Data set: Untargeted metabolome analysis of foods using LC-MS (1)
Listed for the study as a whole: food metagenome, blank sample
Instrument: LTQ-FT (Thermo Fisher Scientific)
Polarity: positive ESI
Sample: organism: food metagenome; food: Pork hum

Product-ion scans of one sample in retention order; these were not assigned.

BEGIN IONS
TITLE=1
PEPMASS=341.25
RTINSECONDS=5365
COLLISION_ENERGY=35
305.2303 35
323.2772 999
END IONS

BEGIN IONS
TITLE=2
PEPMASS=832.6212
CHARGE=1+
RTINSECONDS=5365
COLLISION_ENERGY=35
337.3456 74
419.3737 201
496.4940 999
550.4547 37
659.8230 52
665.2578 42
747.9807 31
796.3665 37
814.4585 69
815.6194 51
END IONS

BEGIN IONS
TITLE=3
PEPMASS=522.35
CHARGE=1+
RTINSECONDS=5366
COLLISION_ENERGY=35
183.9982 138
185.0259 58
503.4037 999
504.4567 752
END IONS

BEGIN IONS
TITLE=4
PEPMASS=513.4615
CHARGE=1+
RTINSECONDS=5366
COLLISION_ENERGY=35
436.4931 325
454.4151 999
END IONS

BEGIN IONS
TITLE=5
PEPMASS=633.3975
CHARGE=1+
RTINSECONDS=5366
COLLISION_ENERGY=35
185.2235 357
298.3633 221
336.3812 561
358.0363 401
361.7243 124
493.5684 224
502.8091 516
515.3195 245
521.3967 999
564.8016 611
574.0845 35
590.5082 143
601.8516 860
615.8762 419
617.3846 107
626.1545 213
END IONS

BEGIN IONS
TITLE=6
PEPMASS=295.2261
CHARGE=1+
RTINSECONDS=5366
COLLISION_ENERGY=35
197.0597 43
211.0252 71
221.2483 35
225.0693 43
233.2072 44
239.1090 199
243.2057 35
279.2095 999
280.0748 31
END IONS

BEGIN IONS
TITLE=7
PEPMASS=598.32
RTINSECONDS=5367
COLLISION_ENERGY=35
182.0265 100
185.1336 199
236.8957 46
244.2449 89
262.1190 999
388.9698 47
403.1149 41
502.2629 41
527.0919 34
538.5245 33
563.4400 58
579.7654 180
580.4903 347
END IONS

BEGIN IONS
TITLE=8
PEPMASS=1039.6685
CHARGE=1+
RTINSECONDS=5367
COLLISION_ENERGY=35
502.3998 358
519.8560 83
520.4590 999
534.5837 64
623.4465 30
END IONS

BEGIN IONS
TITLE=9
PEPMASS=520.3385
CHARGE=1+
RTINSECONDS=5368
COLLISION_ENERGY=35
184.0486 137
185.1609 37
503.4313 999
504.4338 455
END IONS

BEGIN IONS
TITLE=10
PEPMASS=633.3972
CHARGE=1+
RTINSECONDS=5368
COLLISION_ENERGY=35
261.0249 268
291.3077 87
335.6802 361
479.4776 75
520.0647 48
521.3946 314
547.5103 999
549.4775 593
577.3757 298
590.3998 237
616.7022 760
END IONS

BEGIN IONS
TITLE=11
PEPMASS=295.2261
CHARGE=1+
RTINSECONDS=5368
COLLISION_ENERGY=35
183.0057 46
197.1089 68
211.0807 40
221.1593 32
225.2506 34
239.0727 214
243.2002 37
255.2507 36
279.1621 999
280.2032 31
END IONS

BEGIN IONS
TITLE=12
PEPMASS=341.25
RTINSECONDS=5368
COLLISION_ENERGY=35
233.1099 47
247.0591 87
323.3403 999
END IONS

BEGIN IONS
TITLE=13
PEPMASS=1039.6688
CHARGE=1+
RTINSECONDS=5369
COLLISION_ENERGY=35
502.5413 343
520.4430 999
534.3677 85
623.4452 160
END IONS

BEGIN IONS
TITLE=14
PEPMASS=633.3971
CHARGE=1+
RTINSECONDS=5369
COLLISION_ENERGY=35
471.4952 847
495.1000 784
520.3301 489
558.0429 926
614.8673 999
END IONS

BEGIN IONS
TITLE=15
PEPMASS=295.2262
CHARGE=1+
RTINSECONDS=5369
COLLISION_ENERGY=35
237.0363 32
241.1786 56
259.1909 131
277.2876 999
END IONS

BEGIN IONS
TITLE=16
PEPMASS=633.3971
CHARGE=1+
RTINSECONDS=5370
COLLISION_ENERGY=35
322.0137 204
362.3011 104
378.2867 217
429.9891 352
447.2260 155
463.2604 58
493.9853 447
521.5716 999
571.0775 346
580.0034 66
580.9138 360
585.0322 471
588.2634 90
616.4243 253
END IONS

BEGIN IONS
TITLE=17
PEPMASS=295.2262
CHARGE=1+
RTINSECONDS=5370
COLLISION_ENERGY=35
150.8911 50
161.0399 33
221.0677 42
224.9721 62
237.2984 65
239.0598 93
257.0460 52
279.2893 999
END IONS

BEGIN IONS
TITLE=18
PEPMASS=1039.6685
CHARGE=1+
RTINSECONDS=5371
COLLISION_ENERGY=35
502.4665 333
520.3332 999
534.6181 59
623.3697 74
703.0811 40
980.5640 59
END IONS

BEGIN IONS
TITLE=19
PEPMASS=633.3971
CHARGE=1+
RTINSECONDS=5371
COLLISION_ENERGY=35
352.3625 606
461.8329 66
492.4579 816
520.1109 464
520.7933 137
559.5285 128
583.5926 231
596.9324 117
615.1818 562
615.8539 999
END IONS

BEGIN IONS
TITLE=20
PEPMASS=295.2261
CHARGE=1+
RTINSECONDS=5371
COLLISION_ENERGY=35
237.2324 37
241.2387 39
259.2408 117
277.1946 999
END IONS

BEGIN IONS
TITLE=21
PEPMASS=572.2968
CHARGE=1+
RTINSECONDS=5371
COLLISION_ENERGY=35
295.3500 83
418.3276 59
467.3948 280
536.1266 36
554.2045 999
END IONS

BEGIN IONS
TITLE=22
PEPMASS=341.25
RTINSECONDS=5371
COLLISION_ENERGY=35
143.1285 68
187.1156 45
323.3515 999
END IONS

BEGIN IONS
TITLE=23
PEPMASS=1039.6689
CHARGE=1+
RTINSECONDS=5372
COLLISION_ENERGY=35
352.0420 34
502.5011 303
520.3969 999
521.3477 506
534.4811 98
623.5318 85
624.3829 78
981.9049 78
END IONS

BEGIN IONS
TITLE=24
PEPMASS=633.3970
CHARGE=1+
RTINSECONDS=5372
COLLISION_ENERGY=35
236.1920 453
237.9966 146
323.2706 372
333.3004 738
346.1481 813
356.9551 756
389.6559 440
392.4365 140
442.3976 563
492.2201 106
503.7015 106
520.5784 801
532.2523 816
541.3998 513
545.5928 128
574.8193 186
582.6518 307
587.2697 358
601.9269 833
615.4691 999
624.5654 353
END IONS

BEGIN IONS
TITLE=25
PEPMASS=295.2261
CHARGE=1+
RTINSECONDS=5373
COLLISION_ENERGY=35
259.1025 87
277.1586 999
END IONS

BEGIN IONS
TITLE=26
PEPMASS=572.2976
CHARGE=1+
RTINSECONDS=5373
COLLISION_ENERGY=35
295.2792 38
387.4144 322
467.4471 98
485.3998 35
522.6450 43
554.1498 999
END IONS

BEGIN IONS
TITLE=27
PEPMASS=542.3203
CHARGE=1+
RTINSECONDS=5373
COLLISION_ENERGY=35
184.0510 82
427.4748 38
467.5179 33
484.0859 183
484.7540 36
485.4627 135
508.8528 65
526.3929 999
END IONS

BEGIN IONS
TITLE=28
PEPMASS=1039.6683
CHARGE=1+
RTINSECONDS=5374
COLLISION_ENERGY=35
502.4016 279
503.4998 66
520.4084 999
521.4198 235
534.4465 57
623.2938 82
624.3875 38
END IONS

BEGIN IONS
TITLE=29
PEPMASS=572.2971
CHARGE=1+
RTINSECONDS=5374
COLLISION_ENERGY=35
267.2892 43
295.2685 96
313.3284 125
369.4527 56
387.4496 218
459.2974 37
467.3730 180
535.6577 34
553.4301 106
554.3163 999
563.9453 45
END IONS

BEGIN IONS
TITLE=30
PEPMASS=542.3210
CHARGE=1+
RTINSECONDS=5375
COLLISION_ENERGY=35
482.6949 80
483.3864 999
END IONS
